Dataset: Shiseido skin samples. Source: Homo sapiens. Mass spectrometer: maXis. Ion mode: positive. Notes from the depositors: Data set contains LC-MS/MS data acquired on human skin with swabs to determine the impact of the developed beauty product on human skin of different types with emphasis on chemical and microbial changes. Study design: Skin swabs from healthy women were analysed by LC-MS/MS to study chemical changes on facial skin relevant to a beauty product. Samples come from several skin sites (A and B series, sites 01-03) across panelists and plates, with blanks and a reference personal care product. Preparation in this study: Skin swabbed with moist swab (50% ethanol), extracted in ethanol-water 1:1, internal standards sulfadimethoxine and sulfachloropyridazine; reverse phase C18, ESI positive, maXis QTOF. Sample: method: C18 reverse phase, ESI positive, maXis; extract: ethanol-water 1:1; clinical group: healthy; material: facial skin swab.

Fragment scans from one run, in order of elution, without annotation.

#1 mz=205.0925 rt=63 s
144.080|0.03  146.059|0.10  188.069|1.00  189.072|0.14

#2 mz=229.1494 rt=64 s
116.071|0.23  127.090|0.05  162.044|0.12  212.965|0.06  213.076|0.06
229.152|1.00

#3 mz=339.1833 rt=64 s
146.061|0.08  157.081|0.20  170.061|0.07  188.070|0.77  189.070|0.07
189.114|0.11  201.993|0.04  205.058|0.06  205.095|1.00  206.102|0.10
207.126|0.03  213.070|0.10  249.167|0.12  257.002|0.09  272.167|0.07
282.080|0.07  308.899|0.07  314.878|0.07  316.922|0.08  321.929|0.09
329.200|0.04  331.215|0.10  337.043|0.12  337.108|0.04  337.184|0.04

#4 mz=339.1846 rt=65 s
146.056|0.08  175.076|0.09  188.007|0.07  188.068|0.94  189.071|0.13
201.099|0.10  205.095|1.00  206.017|0.06  211.095|0.08  230.945|0.07
235.125|0.07  267.104|0.07  290.893|0.10  322.025|0.08  322.089|0.08
336.953|0.04  337.102|0.04  337.128|0.06

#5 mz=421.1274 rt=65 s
160.042|0.05  171.028|0.09  173.076|0.21  191.055|0.20  193.050|0.24
209.070|0.11  211.064|1.00  240.013|0.23  240.120|0.05  241.029|0.21
243.050|0.17  258.922|0.20  259.048|0.26  263.071|0.20  263.108|0.19
264.081|0.22  269.157|0.33  271.113|0.17  287.038|0.53  287.105|0.07
305.049|0.90  307.109|0.69  329.088|0.79  330.093|0.23  330.160|0.27
338.964|0.17  365.202|0.22  373.157|0.17  376.097|0.15  377.135|0.10
391.213|0.15  396.978|0.23  400.116|0.22  419.202|0.12  419.233|0.23

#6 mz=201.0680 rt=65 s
113.059|0.08  159.965|0.10  176.976|0.10  184.967|0.09  201.072|1.00

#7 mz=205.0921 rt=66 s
144.079|0.04  146.059|0.12  147.064|0.04  188.069|1.00  189.073|0.18
205.096|0.27

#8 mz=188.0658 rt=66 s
118.064|0.12  143.076|0.06  144.042|0.05  144.083|0.05  145.817|0.04
146.057|0.18  147.058|0.09  152.109|0.03  162.005|0.08  169.091|0.04
170.066|0.04  171.081|0.04  177.084|0.04  188.070|1.00

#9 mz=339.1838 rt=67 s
114.121|0.07  133.080|0.06  159.091|0.10  171.119|0.10  188.069|1.00
189.048|0.06  189.069|0.11  193.032|0.07  205.096|0.77  206.099|0.29
207.113|0.07  209.126|0.07  237.061|0.08  250.131|0.10  289.917|0.10
308.917|0.07  310.917|0.06  321.012|0.04  337.105|0.05

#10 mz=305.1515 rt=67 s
172.066|0.64  174.952|0.65  193.071|0.40  198.182|0.48  211.054|0.66
237.069|0.59  286.186|0.84  287.035|0.22  289.111|1.00  289.142|0.46
303.184|1.00

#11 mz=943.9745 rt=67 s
157.080|0.12  279.131|0.07  465.910|0.14  501.663|0.14  503.927|0.11
513.906|0.09  703.965|0.02  704.164|0.02  718.976|0.07  729.666|0.09
760.719|0.13  823.169|0.10  827.974|0.09  943.987|1.00

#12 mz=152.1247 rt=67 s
97.018|0.12  99.079|0.10  106.990|0.16  107.091|0.15  110.056|0.15
117.091|1.00  119.033|0.05  125.003|0.13  125.053|0.15  126.013|0.08
133.994|0.12  135.059|0.08  135.102|0.93  136.052|0.06  136.105|0.07
152.123|0.15

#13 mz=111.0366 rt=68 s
90.524|1.00  97.032|0.25  99.013|0.18  100.031|0.31  107.525|0.29

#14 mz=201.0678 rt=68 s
151.055|0.66  158.966|0.62  159.967|1.00  160.796|0.34  179.007|0.66
184.095|0.41  184.974|0.59  189.126|0.71

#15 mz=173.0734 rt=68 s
124.975|0.08  154.068|0.18  156.969|0.12  173.077|1.00

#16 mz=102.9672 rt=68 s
84.960|0.59  88.524|0.26  99.025|1.00

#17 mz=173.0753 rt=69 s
113.993|0.12  131.031|0.10  132.036|0.17  148.051|0.12  149.072|0.08
154.053|0.17  154.077|0.26  156.962|0.10  173.077|1.00

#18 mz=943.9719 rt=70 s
203.090|0.47  291.144|0.88  533.379|0.29  568.738|0.21  578.439|0.50
599.912|0.47  665.821|0.33  702.742|0.68  707.576|0.40  735.950|0.45
753.515|0.74  756.117|0.15  764.713|1.00  790.021|0.42

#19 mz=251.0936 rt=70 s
130.097|0.05  165.035|0.07  165.075|0.10  175.132|0.09  177.013|0.11
186.017|0.09  187.103|0.06  188.114|0.12  198.928|0.14  207.115|0.15
214.947|0.09  216.939|0.22  223.069|0.29  234.952|1.00  238.916|0.11
245.264|0.14

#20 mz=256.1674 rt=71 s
85.099|0.33  113.031|0.31  133.083|0.34  145.070|0.48  157.084|0.85
173.139|0.39  192.176|0.28  200.929|0.30  215.022|0.45  215.061|0.05
236.963|0.09  237.058|0.24  239.149|1.00  240.148|0.91

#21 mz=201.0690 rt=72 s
138.141|0.18  138.965|0.12  160.067|0.16  176.016|0.10  176.980|0.17
182.976|0.11  184.972|0.28  201.072|1.00

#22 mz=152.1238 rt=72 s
92.946|0.15  117.088|0.37  118.115|0.16  124.999|0.22  133.017|0.18
135.103|1.00  136.103|0.23  140.041|0.23  152.128|0.37

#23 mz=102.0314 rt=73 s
84.959|1.00  97.029|0.35  99.585|0.14

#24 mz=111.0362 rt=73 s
74.975|0.28  88.022|1.00  91.926|0.13  91.952|0.09  98.034|0.46

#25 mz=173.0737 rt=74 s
114.029|0.32  119.036|0.39  154.056|1.00  163.962|0.22  167.042|0.21

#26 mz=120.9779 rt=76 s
84.959|1.00  102.969|0.38  111.040|0.26  120.978|0.40

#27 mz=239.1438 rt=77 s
89.059|0.83  133.084|1.00  157.050|0.19  157.090|0.20  181.020|0.20
195.123|0.34  195.815|0.05  207.052|0.14  208.055|0.23  220.057|0.29

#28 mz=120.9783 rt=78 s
79.016|0.26  84.960|0.61  100.992|0.11  102.970|1.00  104.010|0.17
120.982|0.41

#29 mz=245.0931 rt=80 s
118.065|0.40  154.056|0.50  188.073|1.00  191.060|0.43  216.926|0.35
228.143|0.29  229.112|0.53  243.121|0.36

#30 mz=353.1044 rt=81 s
219.050|0.09  237.068|0.04  263.078|0.28  264.093|0.03  279.886|0.03
281.086|0.04  282.105|0.05  301.177|0.03  307.106|1.00  308.109|0.26
327.142|0.03  335.886|0.03  351.154|0.04

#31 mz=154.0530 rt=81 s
95.895|0.03  100.992|0.15  113.966|0.19  125.015|0.19  154.057|1.00

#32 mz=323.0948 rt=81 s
121.099|0.08  145.019|0.05  154.127|0.04  163.027|0.05  173.149|0.09
181.034|0.07  191.075|0.03  205.040|0.11  207.051|0.20  213.067|0.08
219.051|0.06  225.069|0.07  235.883|0.09  251.081|0.26  259.081|0.11
277.040|0.09  277.094|1.00  287.021|0.04  295.100|0.06  301.048|0.06
309.118|0.09  321.147|0.14  323.099|0.17

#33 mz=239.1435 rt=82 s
89.060|1.00  90.060|0.06  132.080|0.04  133.085|0.94  133.127|0.05
134.083|0.10  151.095|0.19  177.111|0.37  195.122|0.24  220.060|0.06
221.042|0.07  223.130|0.06  237.062|0.06

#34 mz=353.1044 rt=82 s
173.048|0.04  187.027|0.03  209.067|0.03  219.051|0.10  237.064|0.08
263.082|0.13  293.866|0.03  303.199|0.03  307.106|1.00  308.105|0.12
309.110|0.07  334.408|0.03

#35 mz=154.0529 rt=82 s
110.031|0.10  118.091|0.07  119.038|0.24  132.043|0.10  137.007|0.05
154.056|1.00

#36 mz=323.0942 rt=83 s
151.031|0.05  155.023|0.07  181.041|0.06  207.052|0.18  233.068|0.16
239.146|0.09  249.063|0.08  251.079|0.27  252.089|0.04  276.756|0.05
277.094|1.00  278.099|0.04  279.095|0.06  288.942|0.05  295.109|0.38
296.104|0.06  303.085|0.06  321.148|0.18  321.190|0.06  323.099|0.20

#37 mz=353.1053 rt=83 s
143.008|0.03  189.043|0.03  194.040|0.03  219.055|0.17  237.059|0.04
263.078|0.16  281.083|0.04  307.105|1.00  307.159|0.06  308.105|0.13
308.136|0.03  332.860|0.03  353.108|0.08

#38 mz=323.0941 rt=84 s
100.992|0.05  189.041|0.16  189.129|0.03  205.032|0.04  207.053|0.10
225.064|0.04  233.071|0.07  234.121|0.07  239.941|0.04  251.082|0.09
252.085|0.03  277.095|1.00  277.169|0.03  278.047|0.04  278.096|0.15
282.989|0.04  295.102|0.23  295.143|0.03  308.960|0.05  321.153|0.07

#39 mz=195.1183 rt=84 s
89.060|0.26  105.999|0.11  151.039|0.13  158.971|0.20  176.976|0.58
178.989|0.05  180.172|0.11  195.120|1.00

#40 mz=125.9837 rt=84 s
84.959|0.35  89.959|0.30  97.007|0.56  99.003|1.00  108.108|0.10
108.985|0.19  117.037|0.17  121.031|0.24
